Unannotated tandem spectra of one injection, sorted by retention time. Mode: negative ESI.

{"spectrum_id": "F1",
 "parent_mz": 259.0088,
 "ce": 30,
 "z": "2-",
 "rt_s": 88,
 "mz": [79.956, 123.007, 124.015, 137.023, 202.964, 211.518, 216.980, 219.030, 219.532, 230.995, 259.009, 299.022, 358.104, 438.059],
 "ab": [10000, 2223, 551, 930, 423, 2051, 2319, 6343, 791, 1088, 6240, 576, 599, 740]}

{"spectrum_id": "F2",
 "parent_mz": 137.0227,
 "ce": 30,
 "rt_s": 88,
 "mz": [93.033, 137.023],
 "ab": [5757, 10000]}

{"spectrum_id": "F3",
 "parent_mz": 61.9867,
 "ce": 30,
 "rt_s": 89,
 "mz": [61.987],
 "ab": [10000]}

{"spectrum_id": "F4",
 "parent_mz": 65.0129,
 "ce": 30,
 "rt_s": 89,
 "mz": [64.005, 64.944, 65.013],
 "ab": [148, 104, 10000]}

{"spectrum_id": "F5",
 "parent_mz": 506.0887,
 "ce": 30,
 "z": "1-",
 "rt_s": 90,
 "mz": [150.054, 229.991, 230.011, 230.050],
 "ab": [1666, 121, 10000, 111]}

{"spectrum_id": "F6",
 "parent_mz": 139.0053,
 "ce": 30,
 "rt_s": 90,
 "mz": [96.958, 139.005],
 "ab": [10000, 3503]}

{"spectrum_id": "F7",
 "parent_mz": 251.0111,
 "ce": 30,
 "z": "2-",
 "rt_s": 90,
 "mz": [79.956, 80.964, 96.958, 163.542, 171.054, 203.521, 211.033, 211.534, 251.011, 341.100, 342.109, 407.042, 421.059, 422.066],
 "ab": [10000, 356, 220, 283, 238, 2152, 7036, 867, 6514, 226, 1155, 261, 668, 1416]}

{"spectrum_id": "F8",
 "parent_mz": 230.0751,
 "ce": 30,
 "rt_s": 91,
 "mz": [79.956, 107.036, 150.054, 150.084],
 "ab": [440, 117, 10000, 140]}

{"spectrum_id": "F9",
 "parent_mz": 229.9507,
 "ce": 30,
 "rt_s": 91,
 "mz": [79.956, 107.036, 150.054, 150.083],
 "ab": [439, 112, 10000, 126]}

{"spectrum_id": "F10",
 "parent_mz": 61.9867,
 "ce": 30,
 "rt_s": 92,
 "mz": [61.987],
 "ab": [10000]}

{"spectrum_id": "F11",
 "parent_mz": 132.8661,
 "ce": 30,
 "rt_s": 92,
 "mz": [132.866],
 "ab": [10000]}

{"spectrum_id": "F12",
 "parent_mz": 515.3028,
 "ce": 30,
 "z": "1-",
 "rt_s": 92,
 "mz": [60.795, 82.705, 93.756, 96.958, 113.488, 199.281, 337.601, 364.056, 515.301],
 "ab": [321, 328, 294, 554, 302, 404, 330, 356, 10000]}

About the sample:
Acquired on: Thermo Q Exactive Plus Orbitrap
Run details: method: HILIC, negative mode; run type: pooled QC; material: Jejunum
Data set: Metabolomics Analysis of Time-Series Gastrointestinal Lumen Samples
